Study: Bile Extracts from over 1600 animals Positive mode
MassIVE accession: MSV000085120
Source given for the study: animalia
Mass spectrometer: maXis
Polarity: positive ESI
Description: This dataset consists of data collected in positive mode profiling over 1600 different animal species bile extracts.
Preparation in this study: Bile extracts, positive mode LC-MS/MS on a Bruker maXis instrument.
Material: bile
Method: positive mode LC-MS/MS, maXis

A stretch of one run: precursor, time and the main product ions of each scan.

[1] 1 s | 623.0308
mass/charge	INTENSITY
125.989	58
287.948	64
289.942	66
290.929	51
329.962	42
331.951	83
351.961	84
353.955	46
373.962	41
393.970	199
413.976	166
415.972	133
455.988	190
457.984	70
475.994	194
477.991	436
478.987	40
540.005	999
541.009	82
558.015	340
623.031	977

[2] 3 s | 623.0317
mass/charge	INTENSITY
125.989	50
287.942	46
289.938	58
290.926	45
331.952	130
333.950	51
351.961	91
353.955	46
373.963	52
393.971	192
395.967	45
413.976	170
415.972	163
455.987	172
457.979	55
475.993	240
477.989	398
478.990	52
540.008	978
541.015	125
558.018	380
623.033	999

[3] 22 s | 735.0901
mass/charge	INTENSITY
114.065	999
115.063	83
147.113	47
393.946	47
622.005	172
622.049	127
637.796	51

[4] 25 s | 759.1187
mass/charge	INTENSITY
121.061	291
136.054	47
138.085	86
140.082	43
159.033	46
540.020	96
622.033	999
623.033	187
624.031	43

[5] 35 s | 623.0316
mass/charge	INTENSITY
269.938	46
287.949	53
289.945	71
291.937	49
329.957	59
331.956	130
351.959	82
353.955	54
373.963	62
393.970	214
413.977	159
415.973	144
455.989	190
457.981	83
475.994	212
477.986	378
478.982	55
494.009	43
540.007	999
541.008	101
558.016	315
623.030	904

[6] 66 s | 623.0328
mass/charge	INTENSITY
287.940	43
289.945	70
290.931	45
291.941	58
331.951	120
333.949	45
351.961	74
353.954	58
393.970	213
395.969	49
413.975	122
415.974	157
455.988	220
457.982	50
475.993	204
477.987	399
478.973	58
540.005	999
541.010	143
557.936	45
558.017	355
623.034	979

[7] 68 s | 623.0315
mass/charge	INTENSITY
287.945	94
289.942	79
291.939	52
329.958	52
331.955	123
333.949	56
351.961	99
353.952	44
373.961	51
393.967	179
411.975	48
413.974	161
415.972	185
455.988	190
457.982	82
475.994	262
477.992	433
478.978	61
540.006	999
541.014	129
558.017	298
623.032	918

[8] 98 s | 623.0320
mass/charge	INTENSITY
204.977	46
287.943	43
289.943	61
290.929	53
311.949	46
331.950	107
351.960	75
373.964	45
393.969	214
411.978	42
413.976	169
415.969	148
455.985	239
457.982	62
475.992	220
477.986	415
478.982	43
540.005	999
541.004	121
558.018	299
559.020	49
623.032	902

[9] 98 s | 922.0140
mass/charge	INTENSITY
281.188	55
644.005	56
922.006	999

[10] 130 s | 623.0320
mass/charge	INTENSITY
269.936	56
289.946	51
311.948	59
331.956	146
349.968	51
351.957	110
353.953	49
373.964	47
391.976	50
393.971	264
395.964	56
413.979	113
415.967	130
455.983	201
475.997	226
477.988	399
478.982	53
540.005	964
541.008	127
558.019	322
559.022	47
623.033	999

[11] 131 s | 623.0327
mass/charge	INTENSITY
269.932	50
289.943	90
290.919	44
331.953	117
351.956	75
353.956	70
373.961	60
393.971	224
395.967	61
411.984	48
413.975	141
415.970	115
455.989	216
457.983	58
475.992	264
477.990	446
539.889	52
540.005	948
541.011	148
558.017	304
559.021	61
623.032	999

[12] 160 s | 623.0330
mass/charge	INTENSITY
125.991	55
287.941	57
289.942	85
290.926	47
291.937	48
329.951	64
331.952	142
333.947	50
351.960	76
352.946	48
393.970	255
395.972	58
413.976	127
415.971	174
455.987	190
457.987	61
475.994	233
477.988	363
540.007	981
541.010	113
558.018	347
623.033	999

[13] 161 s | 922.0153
mass/charge	INTENSITY
300.957	46
301.073	999
302.076	154
303.065	143
922.011	615

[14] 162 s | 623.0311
mass/charge	INTENSITY
291.935	67
311.947	47
329.956	53
331.952	132
333.950	61
351.962	105
353.946	52
373.965	50
391.971	47
393.970	212
413.972	142
414.964	46
415.974	160
455.988	173
457.989	53
475.996	207
477.988	413
478.984	54
540.007	999
541.009	111
558.016	328
623.032	854

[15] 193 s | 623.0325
mass/charge	INTENSITY
269.931	53
287.945	46
289.945	73
290.925	52
329.959	57
331.954	144
333.945	49
351.951	87
352.946	48
353.957	44
393.968	224
395.975	45
413.973	152
415.972	197
455.984	169
457.976	67
475.997	233
477.988	419
540.006	981
541.007	120
558.016	327
623.032	999

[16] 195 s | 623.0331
mass/charge	INTENSITY
269.937	43
287.942	58
289.944	69
291.932	48
331.955	161
351.961	107
353.962	56
373.964	41
393.965	188
395.958	47
413.974	143
415.972	163
455.987	188
457.982	54
475.992	227
477.987	369
478.991	68
540.005	999
541.014	123
558.016	307
559.022	54
623.032	945

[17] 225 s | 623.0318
mass/charge	INTENSITY
269.933	51
289.942	62
291.939	49
331.953	118
333.951	43
351.958	100
353.953	56
373.957	48
393.970	214
411.984	45
413.978	150
415.970	119
455.985	228
457.990	86
475.988	192
477.990	381
478.986	47
540.007	961
540.996	101
558.013	295
559.021	44
623.033	999

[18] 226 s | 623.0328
mass/charge	INTENSITY
269.935	52
287.946	50
289.942	63
291.932	64
331.952	148
351.959	74
353.957	77
373.961	58
393.969	226
411.986	43
413.978	137
415.972	127
455.986	234
457.980	71
475.991	189
477.992	403
478.991	46
540.006	988
541.007	117
558.016	347
559.025	50
623.032	999

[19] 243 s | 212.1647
mass/charge	INTENSITY
135.015	74
136.019	150
165.977	197
166.979	44
167.991	999
168.995	69
169.988	62
194.005	327
195.012	61
196.005	66

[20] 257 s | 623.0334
mass/charge	INTENSITY
269.941	46
289.942	74
290.930	43
309.955	47
331.953	111
333.948	61
351.961	123
353.951	49
373.966	50
393.969	211
395.969	63
413.979	167
415.968	136
455.989	216
475.991	200
477.988	443
478.992	51
540.006	999
541.001	141
558.013	313
559.016	44
623.032	982

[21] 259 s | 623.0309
mass/charge	INTENSITY
289.945	79
290.928	57
291.936	53
309.950	54
329.952	45
331.954	119
333.951	53
351.960	77
393.968	185
413.978	179
415.972	115
455.988	214
457.988	53
475.995	208
477.990	340
478.982	52
539.906	57
540.005	936
541.008	103
558.018	304
559.017	56
623.034	999

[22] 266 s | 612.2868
mass/charge	INTENSITY
148.007	19
163.139	8
256.019	65
416.267	9
416.304	8
489.108	8
510.258	8
538.263	8
542.309	9
556.270	21
558.267	32
559.266	11
564.260	8
576.197	8
576.289	10
594.100	12
594.141	14
594.273	76
595.270	24
596.282	15
612.287	999

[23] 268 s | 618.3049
mass/charge	INTENSITY
125.992	50
247.929	49
269.937	61
274.925	49
287.949	51
289.945	111
291.939	69
331.954	153
351.957	62
353.947	52
373.963	42
393.971	194
413.940	74
413.981	162
415.974	123
455.983	172
457.983	77
475.994	248
477.988	386
540.002	999
558.019	346
618.303	673

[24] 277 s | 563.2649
mass/charge	INTENSITY
142.938	700
144.933	90
184.892	47
213.166	62
443.307	149
444.301	62
462.332	52
502.277	47
563.260	999

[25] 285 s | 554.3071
mass/charge	INTENSITY
126.025	46
171.110	46
201.163	49
208.063	89
218.054	75
229.152	51
236.054	121
253.191	222
254.201	122
266.112	54
271.201	247
272.204	89
335.232	50
411.287	47
455.311	51
456.303	54
457.315	134
473.321	999
474.330	295
475.283	55
475.336	118
476.340	68

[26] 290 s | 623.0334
mass/charge	INTENSITY
269.935	48
287.945	59
289.941	70
291.935	69
311.945	49
329.957	52
331.954	136
351.958	77
353.955	64
393.923	49
393.969	271
413.978	162
415.971	143
455.985	207
457.984	63
475.995	226
477.990	426
540.005	974
541.010	160
558.015	406
559.012	65
623.031	999

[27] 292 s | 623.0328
mass/charge	INTENSITY
289.946	56
290.924	49
291.939	42
329.965	52
331.953	92
351.956	71
373.965	50
393.971	254
413.976	98
415.971	114
416.950	41
455.985	178
475.988	215
477.989	351
478.987	66
540.004	999
541.008	98
558.018	306
623.033	854

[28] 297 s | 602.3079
mass/charge	INTENSITY
226.010	26
288.936	19
549.285	21
561.295	20
596.294	29
600.271	85
600.297	115
602.308	999

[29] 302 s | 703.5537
mass/charge	INTENSITY
184.020	49
184.073	999
643.847	52
643.906	64
644.011	295
645.015	104

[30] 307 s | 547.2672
mass/charge	INTENSITY
142.936	999
157.094	53
173.128	53
225.164	61
232.175	51
253.188	72
370.313	53
427.319	97
435.257	49
485.259	51

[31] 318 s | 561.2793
mass/charge	INTENSITY
142.938	999
144.934	50
441.337	52
559.263	295

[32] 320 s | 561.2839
mass/charge	INTENSITY
142.937	999
144.934	47
441.337	46
559.168	66
559.263	535
561.279	89

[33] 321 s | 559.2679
mass/charge	INTENSITY
142.883	53
142.937	801
149.138	43
160.952	53
175.128	33
343.171	35
370.896	36
383.332	34
439.302	48
441.333	39
559.269	999

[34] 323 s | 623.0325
mass/charge	INTENSITY
168.002	41
204.976	48
269.934	51
289.937	78
291.932	42
311.949	54
331.951	105
351.958	86
393.970	203
395.965	42
413.979	109
415.974	137
455.991	145
457.984	59
475.994	194
477.986	386
478.979	58
540.006	999
541.008	127
558.016	290
561.282	66
623.032	869

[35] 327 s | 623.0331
mass/charge	INTENSITY
289.944	74
291.942	47
331.954	135
349.967	41
351.958	101
353.960	43
391.975	44
393.970	221
413.973	187
415.971	161
455.985	183
457.990	42
475.992	225
477.990	327
478.983	58
540.004	999
541.010	117
558.017	346
559.021	48
561.285	79
562.287	48
623.031	881

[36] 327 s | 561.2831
mass/charge	INTENSITY
142.936	613
441.336	30
561.283	999

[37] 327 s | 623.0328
mass/charge	INTENSITY
125.990	67
269.937	71
287.949	69
289.946	79
290.929	62
331.955	152
351.961	91
352.941	57
373.963	63
393.972	293
395.966	65
413.978	174
415.970	176
455.985	210
457.982	61
475.993	335
477.992	408
478.986	57
540.005	999
541.015	140
558.017	452
623.030	856

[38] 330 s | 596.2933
mass/charge	INTENSITY
362.849	53
365.318	53
459.358	100
469.290	53
519.249	91
520.244	51
537.250	52
542.281	50
555.160	68
555.203	51
555.262	119
556.273	101
557.259	53
571.272	52
573.114	52
573.172	51
573.280	999
574.278	372
575.275	254
591.301	98

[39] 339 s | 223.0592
mass/charge	INTENSITY
149.020	218
155.014	218
169.023	412
171.015	171
177.942	165
185.019	130
191.001	391
191.973	144
196.968	206
207.031	999
209.005	589
209.014	748
210.010	257
214.988	150
219.880	148

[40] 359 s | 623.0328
mass/charge	INTENSITY
204.972	69
289.943	104
331.956	134
349.964	48
351.958	138
373.968	51
393.969	167
395.968	56
413.977	139
415.975	142
416.960	47
455.988	218
457.986	48
475.991	228
477.001	64
477.987	404
478.982	56
493.993	47
540.006	999
541.008	119
558.014	283
623.033	949

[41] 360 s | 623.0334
mass/charge	INTENSITY
274.930	56
289.938	86
290.930	53
291.939	68
309.951	57
329.954	56
331.957	133
333.947	59
351.962	97
353.952	78
393.971	228
413.976	125
415.972	166
455.988	227
457.982	87
475.995	285
477.988	363
478.995	68
540.007	999
541.006	161
558.017	334
623.031	883

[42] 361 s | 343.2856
mass/charge	INTENSITY
153.068	56
184.070	190
233.035	95
264.267	138
327.078	999
328.078	162
341.199	65

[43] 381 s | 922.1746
mass/charge	INTENSITY
301.142	999
302.137	248
643.991	51
666.476	48
725.541	71

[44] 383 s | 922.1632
mass/charge	INTENSITY
301.140	999
302.137	152
319.163	52
643.983	51
666.483	81
725.557	50

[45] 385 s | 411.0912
mass/charge	INTENSITY
121.100	36
147.120	50
151.035	31
178.085	33
184.076	68
208.029	43
216.983	44
224.064	53
225.044	56
227.037	87
227.999	35
264.262	51
265.280	51
273.146	37
299.061	64
301.070	48
302.071	40
371.146	34
411.095	999

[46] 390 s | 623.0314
mass/charge	INTENSITY
204.974	79
269.933	67
287.948	102
289.941	78
290.925	52
291.936	51
331.950	173
333.949	57
351.961	123
391.973	63
393.969	279
395.956	70
413.972	166
415.971	166
455.989	255
475.993	290
477.987	389
478.985	67
540.004	999
541.009	173
558.016	323
623.030	857

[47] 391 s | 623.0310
mass/charge	INTENSITY
269.938	54
287.947	60
289.942	115
291.944	56
311.942	59
331.955	168
351.964	70
352.934	51
353.953	68
393.971	303
395.971	57
413.978	207
415.970	172
455.984	239
457.989	76
475.995	226
477.987	406
478.998	94
540.003	999
541.009	106
558.016	308
623.031	912

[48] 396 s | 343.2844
mass/charge	INTENSITY
124.997	74
153.071	48
164.073	54
184.070	999
264.212	64
264.267	487
265.273	124
327.076	108

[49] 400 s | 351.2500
mass/charge	INTENSITY
125.000	134
184.072	999
256.263	62
264.269	542
265.271	98

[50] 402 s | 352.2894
mass/charge	INTENSITY
124.999	177
184.072	999
185.076	56
256.260	51
264.195	40
264.267	634
265.269	112

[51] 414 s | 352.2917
mass/charge	INTENSITY
98.980	44
125.000	175
184.071	999
185.074	55
264.226	44
264.270	592
265.267	88

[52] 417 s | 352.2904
mass/charge	INTENSITY
124.999	88
184.073	999
185.075	61
264.266	596
265.271	125

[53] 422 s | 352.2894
mass/charge	INTENSITY
124.999	117
184.073	999
185.077	50
264.267	520
265.272	71

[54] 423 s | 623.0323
mass/charge	INTENSITY
267.943	66
287.945	79
289.944	109
290.931	105
331.954	210
333.955	68
351.959	103
373.964	71
393.965	344
395.958	102
413.965	95
415.971	188
455.991	169
457.986	102
475.995	297
477.931	86
477.991	427
540.003	999
541.005	175
558.017	362
559.017	79
623.032	975

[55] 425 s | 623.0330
mass/charge	INTENSITY
204.977	65
247.937	72
269.936	69
289.945	96
290.925	63
331.955	103
333.945	63
351.960	64
352.941	58
353.956	76
393.970	245
395.969	78
413.979	134
415.967	172
455.984	224
457.983	69
475.995	321
477.988	351
540.006	999
541.016	113
558.024	332
623.025	970

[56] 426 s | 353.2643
mass/charge	INTENSITY
124.996	105
184.071	999
185.071	46
256.261	50
264.266	496
265.272	71

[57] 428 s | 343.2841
mass/charge	INTENSITY
96.076	44
124.998	139
184.039	122
184.071	999
185.078	70
264.265	508
265.273	79
327.084	43

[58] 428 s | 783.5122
mass/charge	INTENSITY
146.980	207
147.988	45
184.072	999
185.079	71
542.485	135
543.483	54
599.479	43
599.516	57
600.494	57
666.482	186
667.453	51
667.495	79
723.499	57
725.538	188
726.543	60

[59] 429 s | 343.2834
mass/charge	INTENSITY
125.001	47
184.070	999
185.079	60
264.268	616
265.260	111
301.150	53

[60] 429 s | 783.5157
mass/charge	INTENSITY
146.980	213
184.072	999
542.492	99
543.491	42
577.522	76
599.497	89
600.475	48
666.472	178
667.473	65
667.510	40
723.499	52
725.561	133

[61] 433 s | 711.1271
mass/charge	INTENSITY
184.017	57
184.072	202
243.936	55
264.277	53
352.933	56
423.967	72
666.477	60
711.134	999

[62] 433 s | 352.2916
mass/charge	INTENSITY
124.998	136
184.071	999
185.076	135
264.222	71
264.266	560
265.273	184

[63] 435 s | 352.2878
mass/charge	INTENSITY
124.998	69
184.071	999
185.079	58
264.268	655
265.270	110
